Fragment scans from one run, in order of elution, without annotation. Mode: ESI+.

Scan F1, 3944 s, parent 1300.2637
468.479 0.27
530.157 0.27
605.370 0.31
727.598 0.26
747.636 0.28
899.185 0.35
914.618 0.26
1043.963 0.39
1067.156 0.39
1106.560 0.26
1199.657 0.29
1216.895 0.34
1239.820 0.54
1255.487 0.37
1269.939 0.66
1282.422 1.00
1283.136 0.29
1284.027 0.36

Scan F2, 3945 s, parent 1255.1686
458.519 0.09
550.528 0.09
579.695 0.13
735.962 0.10
804.703 0.16
828.785 0.12
932.349 0.15
971.842 0.09
984.086 0.16
1035.808 0.17
1063.084 0.23
1069.649 0.11
1151.257 0.14
1181.263 0.15
1219.027 0.10
1223.835 0.10
1237.116 1.00
1237.732 0.12

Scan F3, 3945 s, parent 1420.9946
590.625 0.20
801.345 0.24
828.488 0.37
845.766 0.35
846.605 0.20
848.680 0.53
869.952 1.00
871.052 0.62
873.923 0.32
984.153 0.19
1048.075 0.52
1208.517 0.48
1220.107 0.29
1236.856 0.33
1306.017 0.34
1378.323 0.26
1402.534 0.93
1403.365 0.66

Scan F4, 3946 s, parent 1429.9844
687.369 0.37
701.641 0.61
853.402 0.36
878.807 0.40
935.804 0.48
1060.860 0.78
1105.643 0.51
1147.123 0.54
1236.113 0.38
1251.169 0.39
1272.212 0.38
1349.809 0.37
1370.037 0.52
1398.117 0.49
1411.125 1.00
1412.290 0.81
1413.261 0.96
1421.029 0.65

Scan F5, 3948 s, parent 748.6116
183.975 1.00
185.012 0.23

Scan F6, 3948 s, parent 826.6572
184.076 0.57
434.197 0.05
522.376 0.11
564.635 0.04
569.650 0.05
574.476 0.06
580.526 0.04
602.703 0.04
643.730 0.08
698.018 0.09
738.031 0.09
766.485 0.11
767.681 1.00
802.742 0.07
808.915 0.26
812.290 0.04

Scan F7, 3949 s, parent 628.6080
133.089 0.12
233.111 0.16
252.233 0.19
260.172 0.14
264.280 0.25
274.286 0.11
289.984 0.15
341.363 0.69
361.379 0.12
383.267 0.12
390.422 0.23
429.368 0.21
432.498 0.12
543.176 0.12
610.572 1.00
611.494 0.46
616.420 0.12
619.400 0.14

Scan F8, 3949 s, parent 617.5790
95.084 0.31
97.100 1.00
107.084 0.06
109.100 0.27
111.115 0.49
121.100 0.12
123.115 0.15
125.131 0.10
135.115 0.13
137.131 0.07
149.130 0.07
151.146 0.05
264.265 0.07
265.268 0.14
266.282 0.08
314.897 0.09
368.383 0.11
617.576 0.17

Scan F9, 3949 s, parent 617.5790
135.144 0.14
149.068 0.14
191.125 0.15
205.210 0.13
219.114 0.14
265.256 0.27
281.324 0.20
289.344 0.30
293.328 0.12
301.352 0.18
307.366 0.58
335.318 1.00
349.376 0.12
361.363 0.21
363.385 0.23
375.319 0.14
377.421 0.14
599.644 0.52

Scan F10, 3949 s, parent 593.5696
93.069 0.11
95.084 0.74
96.088 0.18
97.100 1.00
98.103 0.29
109.100 0.55
110.103 0.16
111.115 0.36
112.119 0.17
121.100 0.35
122.103 0.11
123.115 0.25
135.115 0.30
136.119 0.13
149.130 0.15
309.323 0.18
310.306 0.83
314.897 0.14

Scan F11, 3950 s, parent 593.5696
138.105 0.22
149.110 0.18
211.801 0.26
291.924 0.32
308.371 0.29
309.241 1.00
310.368 1.00
311.253 0.59
317.326 0.27
318.256 0.44
328.329 0.24
336.328 0.28
341.033 0.17
352.375 0.26
405.467 0.23
439.502 0.27
571.338 0.20
575.573 0.48

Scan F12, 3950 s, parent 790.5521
183.967 1.00
186.108 0.12
283.344 0.06
422.373 0.09
463.101 0.30
464.282 0.10
475.351 0.06
539.355 0.09
605.503 0.76
606.238 0.06
648.969 0.18
649.819 0.42
678.558 0.05
697.360 0.08
731.510 0.32
747.588 0.18
773.096 0.16
783.810 0.13

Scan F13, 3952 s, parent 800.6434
184.036 1.00
534.430 0.06
548.329 0.20
716.992 0.08
741.749 0.64
782.141 0.09
782.874 0.12

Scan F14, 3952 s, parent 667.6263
283.304 0.29
284.294 0.06
310.367 0.04
311.363 1.00
312.364 0.66
363.659 0.05
409.468 0.09
411.457 0.06
493.528 0.04
608.339 0.06
610.722 0.08
611.460 0.10
632.742 0.08
636.585 0.06
649.679 0.52
650.572 0.16

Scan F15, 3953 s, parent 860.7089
184.049 0.21
450.122 0.22
474.546 0.26
497.576 0.28
578.347 0.28
618.502 0.25
624.628 0.19
676.124 0.26
718.915 0.30
738.547 0.21
801.833 0.55
804.369 0.20
817.797 1.00
824.803 0.22
830.675 0.55
841.973 0.44
842.861 0.34
843.685 0.21

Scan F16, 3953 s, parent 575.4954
93.069 0.32
95.084 1.00
97.100 0.48
107.084 0.31
109.100 0.55
111.079 0.06
111.116 0.20
121.100 0.73
123.115 0.27
135.115 0.64
137.131 0.13
149.131 0.27
151.146 0.06
163.146 0.11
219.208 0.07
237.218 0.08
265.249 0.07
575.495 0.08

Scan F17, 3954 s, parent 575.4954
135.133 0.17
137.136 0.10
149.077 0.23
163.116 0.06
165.186 0.08
237.213 0.73
247.294 0.38
265.304 1.00
266.252 0.10
293.315 0.19
321.332 0.41
322.305 0.10
323.199 0.06
339.355 0.06
501.536 0.37
502.497 0.07
519.700 0.07
557.494 0.09

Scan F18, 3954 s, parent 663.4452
551.325 0.15
607.421 1.00

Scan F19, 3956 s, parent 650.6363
141.080 0.18
239.049 0.13
253.240 0.31
259.221 0.15
282.311 0.20
382.401 0.13
445.432 0.17
469.387 0.33
518.535 0.21
531.626 0.17
550.397 0.20
573.357 0.14
594.381 0.24
604.768 0.24
619.380 0.15
632.770 1.00
633.571 0.54
641.208 0.13

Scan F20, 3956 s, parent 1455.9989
601.791 0.30
603.589 1.00
741.621 0.22
772.460 0.28
852.447 0.30
853.520 0.32
863.771 0.35
865.579 0.21
879.684 0.27
883.757 0.44
954.024 0.23
1025.946 0.23
1054.182 0.28
1178.297 0.29
1300.096 0.24
1410.401 0.23
1437.100 0.58
1438.243 0.21

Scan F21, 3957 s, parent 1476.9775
95.084 0.19
109.100 0.08
121.099 0.06
135.115 0.06
176.990 0.11
195.000 0.08
256.955 0.18
274.966 1.00
275.970 0.07
601.511 0.09
602.512 0.13
603.518 0.05

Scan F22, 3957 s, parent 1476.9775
601.578 0.30
602.553 0.34
603.546 0.11
858.505 0.04
874.543 0.07
875.570 0.82
876.524 1.00
877.509 0.34
878.627 0.05

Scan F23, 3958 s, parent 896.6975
184.127 0.32
279.033 0.12
491.454 0.13
504.472 0.13
521.207 0.13
559.529 0.14
570.340 0.17
573.415 0.14
601.469 1.00
613.704 0.54
614.558 0.12
617.045 0.24
662.503 0.47
667.541 0.28
809.628 0.22
853.804 0.22
878.020 0.34
879.026 0.31

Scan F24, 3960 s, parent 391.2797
111.135 0.21
137.063 0.07
138.974 0.10
195.072 0.54
234.266 0.08
235.180 0.22
247.114 0.16
279.063 0.12
294.320 1.00
332.208 0.09
333.286 0.15
335.377 0.27
349.178 0.26
350.037 0.07
355.877 0.08
374.276 0.33
375.952 0.29
379.041 0.08

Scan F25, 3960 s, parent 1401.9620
779.714 0.09
825.592 0.11
903.291 0.09
1255.654 0.34
1341.222 0.16
1342.176 1.00
1366.010 0.19
1372.727 0.48
1385.035 0.56
1399.425 0.32

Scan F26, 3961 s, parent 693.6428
184.068 1.00
185.067 0.15
309.331 0.07
381.470 0.04
404.357 0.04
405.375 0.06
459.363 0.04
578.675 0.05
631.441 0.05
633.415 0.07
635.648 0.07
637.875 0.04
657.670 0.05
675.577 0.30
676.533 0.27
677.572 0.05

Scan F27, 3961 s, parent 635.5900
95.084 0.04
266.281 0.83
267.284 0.59
284.291 0.19
285.294 0.15
368.384 0.18
369.388 0.21
617.635 1.00

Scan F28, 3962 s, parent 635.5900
267.232 0.07
311.260 0.04
367.452 0.07
368.364 0.04
393.361 0.28
616.768 0.08
617.742 1.00
618.503 0.06

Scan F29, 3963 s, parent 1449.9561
95.084 0.07
256.955 0.11
265.249 0.04
274.965 1.00
575.496 0.24
576.499 0.19
601.510 0.23
602.515 0.19
603.525 0.04

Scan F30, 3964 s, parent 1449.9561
575.582 0.24
576.645 0.08
601.651 0.44
602.633 0.34
603.597 0.08
615.450 0.06
830.544 0.05
831.542 0.09
847.653 0.05
849.483 1.00
850.534 0.31
874.549 0.07
875.505 0.77
876.554 0.60
877.536 0.23
901.570 0.09
1197.048 0.06
1432.481 0.07

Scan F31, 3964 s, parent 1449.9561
95.084 0.06
256.955 0.11
265.249 0.04
274.965 1.00
573.480 0.05
575.496 0.37
601.511 0.36
603.525 0.05

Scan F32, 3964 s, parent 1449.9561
573.755 0.04
575.587 0.32
601.616 0.18
603.562 0.09
831.596 0.05
847.550 0.16
849.462 1.00
857.632 0.07
873.409 0.06
874.698 0.05
875.503 0.92
877.044 0.07
877.685 0.20
1432.221 0.06

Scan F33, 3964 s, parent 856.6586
184.108 0.36
185.118 0.07
715.728 1.00

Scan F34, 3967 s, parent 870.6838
184.020 1.00

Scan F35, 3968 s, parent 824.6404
183.976 0.14
619.966 0.05
765.701 1.00

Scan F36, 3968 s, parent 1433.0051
361.172 0.10
611.770 0.25
763.777 0.16
826.858 0.12
842.606 0.11
846.539 0.10
1105.907 0.13
1189.324 0.13
1254.022 0.13
1335.096 0.13
1349.827 0.12
1375.154 0.20
1379.523 0.18
1388.811 0.21
1397.443 0.12
1414.101 0.12
1415.070 1.00
1415.751 0.11

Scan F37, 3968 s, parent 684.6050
95.084 0.46
97.100 0.09
109.100 0.38
123.115 0.14
127.110 0.08
155.141 0.14
183.172 0.26
211.203 0.14
221.081 0.08
239.234 0.08
341.014 0.13
355.065 0.09
359.024 0.18
411.342 0.57
439.373 0.74
467.403 1.00
495.434 0.38
523.465 0.16

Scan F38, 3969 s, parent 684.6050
355.151 0.04
411.363 0.39
429.093 0.17
439.384 0.76
467.435 1.00
495.467 0.53
523.562 0.34
666.727 0.10

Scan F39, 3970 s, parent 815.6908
183.980 1.00
797.731 0.28

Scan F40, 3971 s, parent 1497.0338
601.579 0.17
720.657 0.46
748.881 0.72
749.889 0.19
777.904 0.23
877.652 0.16
879.456 0.59
893.652 0.40
894.532 0.28
895.548 0.30
896.608 0.44
897.625 1.00
899.619 0.19
1162.291 0.16
1192.177 0.16
1461.280 0.23
1478.078 0.19
1479.503 0.26

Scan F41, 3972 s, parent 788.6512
183.994 1.00
292.283 0.05
647.729 0.30
770.855 0.11

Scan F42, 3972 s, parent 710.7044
95.084 1.00
97.100 0.29
109.100 0.65
121.099 0.30
123.115 0.20
127.110 0.18
135.115 0.28
137.131 0.27
149.131 0.18
155.141 0.36
183.171 0.18
411.340 0.55
439.372 0.42
465.387 0.44
493.418 0.27
521.448 0.47
549.480 0.21
710.710 0.26

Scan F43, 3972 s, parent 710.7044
411.347 0.64
437.408 0.15
439.378 0.54
465.434 0.59
467.470 0.09
493.456 0.50
521.505 1.00
549.512 0.51
692.559 0.08
693.675 0.36

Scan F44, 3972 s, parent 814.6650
184.049 1.00
185.211 0.08
420.351 0.18
530.365 0.09
551.697 0.08
580.821 0.12
599.953 0.12
602.545 0.14
634.794 0.12
654.794 0.14
673.693 0.10
701.573 0.09
754.132 0.14
755.631 0.29
785.060 0.12
786.903 0.17
796.605 0.51
800.721 0.11

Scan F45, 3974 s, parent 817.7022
183.998 1.00
185.037 0.08
535.394 0.06
565.299 0.13
593.676 0.05
609.084 0.04
635.729 0.07
671.569 0.06
693.639 0.13
697.410 0.06
759.791 0.07
798.781 0.04
799.747 0.18
800.805 0.04

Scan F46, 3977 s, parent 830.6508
184.071 1.00
185.074 0.17
186.075 0.05
689.634 0.26

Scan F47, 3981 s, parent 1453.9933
575.496 0.12
577.498 0.14
603.588 0.15
604.704 0.27
605.498 0.27
613.368 0.15
847.598 0.15
849.328 0.62
850.510 1.00
851.552 0.23
852.711 0.35
853.719 0.13
877.835 0.34
878.603 0.40
879.598 0.41
881.554 0.27
1192.216 0.13
1437.349 0.12

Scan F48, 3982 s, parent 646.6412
252.265 0.15
264.265 1.00
266.281 0.10
278.281 0.86
282.275 0.16
292.296 0.12
296.291 0.15

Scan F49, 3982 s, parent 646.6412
264.273 0.36
278.276 0.30
441.337 0.12
616.732 0.15
628.696 1.00

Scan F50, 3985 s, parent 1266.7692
593.538 0.11
640.628 0.13
661.559 0.10
721.800 0.11
723.085 0.13
876.821 0.10
1098.924 0.21
1105.849 0.22
1112.821 0.10
1126.656 0.17
1136.060 0.12
1154.738 0.25
1206.329 0.14
1207.297 0.18
1210.598 1.00
1231.000 0.10
1248.516 0.45
1249.313 0.31

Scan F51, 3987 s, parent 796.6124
184.015 0.58
616.751 0.09
737.580 1.00
778.614 0.04

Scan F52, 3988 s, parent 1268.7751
609.649 0.50
706.044 0.35
738.788 0.35
924.656 0.59
925.887 0.31
939.552 0.32
1100.883 0.39
1156.661 0.42
1158.802 0.37
1162.740 0.40
1167.335 0.29
1208.873 0.45
1212.750 0.32
1215.357 0.30
1217.343 0.30
1233.451 0.72
1250.509 1.00
1251.351 0.44

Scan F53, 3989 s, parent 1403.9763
579.841 0.24
748.636 0.33
771.068 0.34
811.792 0.24
825.832 0.45
830.069 0.50
853.615 0.36
1030.915 0.29
1045.632 0.32
1047.891 0.25
1120.478 0.58
1314.552 0.25
1321.858 0.27
1343.767 0.63
1355.342 0.40
1358.304 0.52
1371.702 0.38
1386.516 1.00

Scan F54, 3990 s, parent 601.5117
93.069 0.25
95.084 1.00
97.100 0.30
107.084 0.25
109.100 0.62
111.116 0.13
121.100 0.44
123.115 0.35
133.099 0.15
135.115 0.40
137.131 0.16
149.130 0.23
161.130 0.11
163.146 0.14
175.146 0.11
263.233 0.17
265.249 0.21
601.511 0.64

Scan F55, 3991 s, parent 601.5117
149.079 0.13
175.169 0.17
187.154 0.09
223.146 0.07
235.231 0.08
245.146 0.15
247.215 0.16
263.169 0.53
265.221 1.00
301.229 0.09
319.343 0.85
321.276 0.28
339.371 0.08
509.589 0.12
527.545 0.38
528.516 0.07
545.532 0.20
583.565 0.13

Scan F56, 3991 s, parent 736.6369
184.063 0.04
437.374 0.63
439.379 0.74
463.469 0.20
465.418 0.85
491.437 0.32
493.364 0.07
519.557 0.11
547.532 0.53
575.551 1.00
701.574 0.12
718.773 0.05
719.641 0.31

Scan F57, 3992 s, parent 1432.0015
366.424 0.25
770.024 0.30
811.445 0.34
813.750 0.33
824.531 0.35
879.553 0.26
1008.878 0.26
1047.800 0.27
1050.042 0.25
1148.098 0.38
1289.495 0.22
1356.343 0.53
1373.288 0.36
1380.191 0.32
1388.590 0.27
1399.915 0.24
1413.572 1.00
1429.072 0.50

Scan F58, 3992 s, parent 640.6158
255.228 0.13
264.268 0.06
283.259 1.00
284.262 0.06
298.082 0.06
311.291 0.33
313.308 0.05
342.690 0.07
482.313 0.06
546.575 0.06
603.567 0.05
622.628 0.08

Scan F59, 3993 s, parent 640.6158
170.094 0.05
255.229 0.10
283.253 0.52
284.338 0.06
311.309 0.39
313.306 0.09
359.368 0.06
412.380 0.09
505.166 0.06
537.341 0.06
570.663 0.07
580.406 0.07
582.499 0.17
585.335 0.08
593.444 0.05
605.675 0.30
622.507 1.00
623.660 0.75

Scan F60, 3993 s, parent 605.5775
93.069 0.14
95.084 1.00
96.088 0.11
97.100 0.91
107.084 0.14
109.100 0.76
110.103 0.11
111.116 0.55
121.100 0.44
122.103 0.11
123.115 0.33
135.115 0.46
137.131 0.14
149.131 0.22
151.146 0.12
247.239 0.17
265.250 0.37
266.253 0.18

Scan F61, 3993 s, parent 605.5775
135.100 0.05
137.140 0.04
165.161 0.05
177.025 0.03
179.231 0.04
263.309 0.03
265.280 0.31
266.082 0.06
267.283 0.25
275.142 0.03
295.343 0.03
321.289 0.06
331.326 0.06
359.684 0.04
391.155 0.03
531.521 0.04
587.645 0.06
605.574 1.00

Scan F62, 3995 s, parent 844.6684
184.036 1.00
504.587 0.06
562.544 0.06
593.337 0.09
633.463 0.08
768.427 0.08
785.565 0.15
803.047 0.05
816.845 0.08
826.940 0.18
827.934 0.04
835.653 0.08

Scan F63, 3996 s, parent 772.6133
183.972 1.00
713.513 0.10

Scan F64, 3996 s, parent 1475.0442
599.606 0.13
601.544 0.48
602.578 0.16
603.617 0.15
853.521 0.30
854.474 0.23
855.547 0.19
871.576 0.36
872.558 0.40
873.520 0.73
874.615 0.39
875.536 1.00
876.570 0.36
881.592 0.30
882.578 0.25
897.626 0.20
899.523 0.65
900.430 0.22

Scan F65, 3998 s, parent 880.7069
184.016 1.00
185.079 0.09
697.500 0.05
739.679 0.30
821.714 0.10
863.041 0.04

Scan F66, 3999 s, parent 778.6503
183.989 1.00
184.991 0.30
186.084 0.06
392.337 0.06
654.666 0.13
760.833 0.06

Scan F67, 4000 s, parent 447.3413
149.021 1.00

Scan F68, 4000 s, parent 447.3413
99.106 0.07
141.092 0.60
289.005 1.00
307.213 0.55
429.346 0.18
430.234 0.15
431.172 0.07

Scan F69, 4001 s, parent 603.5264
93.069 0.02
95.085 0.16
97.100 0.08
107.084 0.03
109.100 0.11
111.116 0.05
121.100 0.10
123.115 0.06
135.115 0.11
137.131 0.03
149.131 0.06
151.146 0.03
153.126 0.02
163.146 0.03
165.162 0.02
247.239 0.08
265.250 0.23
603.526 1.00

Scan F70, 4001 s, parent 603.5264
135.002 0.06
137.143 0.05
149.047 0.05
247.212 0.13
265.194 1.00
266.135 0.09
321.254 0.27
529.611 0.20

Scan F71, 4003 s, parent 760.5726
183.992 1.00
741.997 0.08
742.847 0.05

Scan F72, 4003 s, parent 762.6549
184.071 1.00
185.074 0.08
463.372 0.13
465.388 0.18
491.403 0.05
573.480 0.05
601.511 0.11

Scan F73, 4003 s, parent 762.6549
166.129 0.18
184.102 1.00
185.141 0.19
253.132 0.15
387.912 0.15
455.239 0.23
495.548 0.20
510.440 0.33
511.413 0.22
551.909 0.33
568.337 0.18
575.666 0.15
579.745 0.24
630.752 0.36
702.519 0.20
703.829 0.74
735.586 0.19
736.400 0.34

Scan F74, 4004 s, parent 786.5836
184.010 1.00
506.972 0.04
633.125 0.14
728.447 0.04
768.660 0.11
778.633 0.04

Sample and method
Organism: Homo sapiens
Mass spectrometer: LTQ Orbitrap Velos
Time: 7 h
Method: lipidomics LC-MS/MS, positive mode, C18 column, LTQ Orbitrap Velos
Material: cultured lung cells, lipid extract
Treatment: pandemic H1N1 influenza virus (Cal04)
Strain: Calu-3
Extract: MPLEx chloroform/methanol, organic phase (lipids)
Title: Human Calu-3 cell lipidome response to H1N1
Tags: omics, lipidomics, H7N9
